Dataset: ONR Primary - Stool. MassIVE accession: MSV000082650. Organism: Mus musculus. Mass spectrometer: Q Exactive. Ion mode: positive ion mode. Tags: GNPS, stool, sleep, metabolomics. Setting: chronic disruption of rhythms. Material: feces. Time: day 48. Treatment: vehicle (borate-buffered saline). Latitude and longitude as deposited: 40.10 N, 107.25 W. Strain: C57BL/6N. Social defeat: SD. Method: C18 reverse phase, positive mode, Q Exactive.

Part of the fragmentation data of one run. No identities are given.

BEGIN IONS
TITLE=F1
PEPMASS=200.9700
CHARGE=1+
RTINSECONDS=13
84.960 7
116.988 4
134.999 27
144.983 3
153.009 12
162.994 24
172.978 10
190.989 100
191.990 8
200.973 20
END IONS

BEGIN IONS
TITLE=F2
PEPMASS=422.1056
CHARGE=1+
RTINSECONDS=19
84.081 20
117.866 5
126.055 6
137.148 5
422.104 100
END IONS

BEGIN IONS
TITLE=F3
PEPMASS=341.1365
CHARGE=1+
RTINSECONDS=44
84.081 6
114.092 12
133.949 6
159.958 6
162.872 6
200.139 13
208.797 6
338.412 7
341.137 100
END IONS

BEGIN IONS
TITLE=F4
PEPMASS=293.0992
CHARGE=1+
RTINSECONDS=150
70.065 8
84.081 8
245.305 6
293.099 100
END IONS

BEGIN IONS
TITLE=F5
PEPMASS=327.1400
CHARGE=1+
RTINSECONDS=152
70.065 10
72.081 9
84.081 10
86.096 13
91.911 7
102.054 6
126.127 5
309.130 7
327.141 100
END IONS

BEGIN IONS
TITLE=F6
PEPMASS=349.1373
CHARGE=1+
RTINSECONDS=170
70.065 35
84.081 39
86.060 21
86.097 40
104.071 42
162.092 23
250.220 26
349.137 100
END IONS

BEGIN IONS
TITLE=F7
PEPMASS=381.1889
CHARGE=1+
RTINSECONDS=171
70.065 8
84.081 12
86.097 26
114.973 7
120.045 15
146.026 8
187.145 10
274.789 7
349.203 8
381.187 100
END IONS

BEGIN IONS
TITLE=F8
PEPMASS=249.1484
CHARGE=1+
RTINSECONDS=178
107.086 17
131.086 35
159.080 51
161.133 17
187.075 19
189.128 64
203.143 65
204.078 18
231.137 78
249.146 100
END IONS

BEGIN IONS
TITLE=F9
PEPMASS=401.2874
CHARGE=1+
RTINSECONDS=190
84.081 2
155.127 2
401.288 100
END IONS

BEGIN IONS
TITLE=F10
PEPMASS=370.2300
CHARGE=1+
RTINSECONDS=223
84.081 8
257.899 6
338.134 6
353.248 9
370.228 100
END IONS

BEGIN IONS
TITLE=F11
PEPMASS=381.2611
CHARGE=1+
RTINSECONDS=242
72.081 10
175.870 5
191.038 6
381.266 100
END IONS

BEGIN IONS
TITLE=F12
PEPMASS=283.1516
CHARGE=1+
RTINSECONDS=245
59.015 4
174.006 6
181.100 6
283.148 100
END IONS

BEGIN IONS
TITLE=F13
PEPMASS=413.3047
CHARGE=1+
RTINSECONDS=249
78.044 33
95.086 38
107.085 40
123.080 33
125.096 40
145.100 35
159.117 36
253.198 43
395.294 53
413.305 100
END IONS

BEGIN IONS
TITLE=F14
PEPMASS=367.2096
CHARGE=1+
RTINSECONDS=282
95.086 7
121.101 5
123.080 5
151.112 5
249.856 6
345.174 5
349.198 6
363.184 5
364.353 5
367.208 100
END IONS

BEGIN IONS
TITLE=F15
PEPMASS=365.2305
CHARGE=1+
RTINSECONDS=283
72.081 6
79.054 4
81.070 3
95.086 3
121.101 4
146.981 5
155.836 3
185.180 4
320.391 3
365.230 100
END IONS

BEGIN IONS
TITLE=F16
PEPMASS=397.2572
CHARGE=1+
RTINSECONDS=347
95.086 15
105.069 9
109.101 12
119.085 10
123.083 7
159.117 8
161.132 10
272.853 7
379.310 11
397.256 100
END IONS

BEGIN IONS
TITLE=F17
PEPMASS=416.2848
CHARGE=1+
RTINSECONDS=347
95.086 7
119.086 11
145.101 7
147.117 9
199.149 5
236.226 5
303.231 6
397.309 10
398.311 10
416.281 100
END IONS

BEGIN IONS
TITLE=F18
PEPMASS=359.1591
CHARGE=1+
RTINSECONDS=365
91.910 1
91.915 1
133.064 1
265.311 1
359.159 100
END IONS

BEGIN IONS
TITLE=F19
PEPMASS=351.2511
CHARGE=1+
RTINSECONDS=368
67.055 6
70.077 5
71.086 7
73.102 5
95.085 10
99.081 6
105.070 6
116.127 5
133.101 6
351.250 100
END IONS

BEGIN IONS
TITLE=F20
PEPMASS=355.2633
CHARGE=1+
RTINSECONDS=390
67.054 7
106.116 6
107.085 11
123.928 8
133.102 9
134.169 6
147.117 9
199.148 8
309.259 11
355.261 100
END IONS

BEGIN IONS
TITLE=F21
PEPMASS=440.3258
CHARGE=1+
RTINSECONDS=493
158.034 17
305.282 12
424.919 2
440.326 100
END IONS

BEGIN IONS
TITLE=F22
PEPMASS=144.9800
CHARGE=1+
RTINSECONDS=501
62.929 19
103.956 14
121.966 100
144.982 4
END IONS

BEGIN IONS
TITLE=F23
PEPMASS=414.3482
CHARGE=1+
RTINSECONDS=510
57.071 5
66.026 5
150.068 26
151.075 100
152.083 5
191.107 34
321.658 5
414.349 58
END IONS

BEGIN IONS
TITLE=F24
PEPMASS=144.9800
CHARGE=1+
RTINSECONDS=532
62.929 20
103.956 14
121.966 100
144.982 3
END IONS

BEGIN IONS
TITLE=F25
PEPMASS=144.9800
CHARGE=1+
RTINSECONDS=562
62.929 20
103.956 15
121.966 100
144.982 4
END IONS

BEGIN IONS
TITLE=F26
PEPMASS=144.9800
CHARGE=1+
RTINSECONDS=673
62.929 21
103.955 13
121.966 100
144.982 2
END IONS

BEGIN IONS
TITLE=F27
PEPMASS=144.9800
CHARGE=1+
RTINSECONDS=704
62.929 20
103.955 14
121.966 100
144.982 3
END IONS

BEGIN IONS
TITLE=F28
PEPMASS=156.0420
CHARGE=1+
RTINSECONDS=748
72.937 56
74.097 21
90.948 12
113.964 47
114.966 12
115.964 22
131.974 25
132.958 19
142.967 12
156.042 100
END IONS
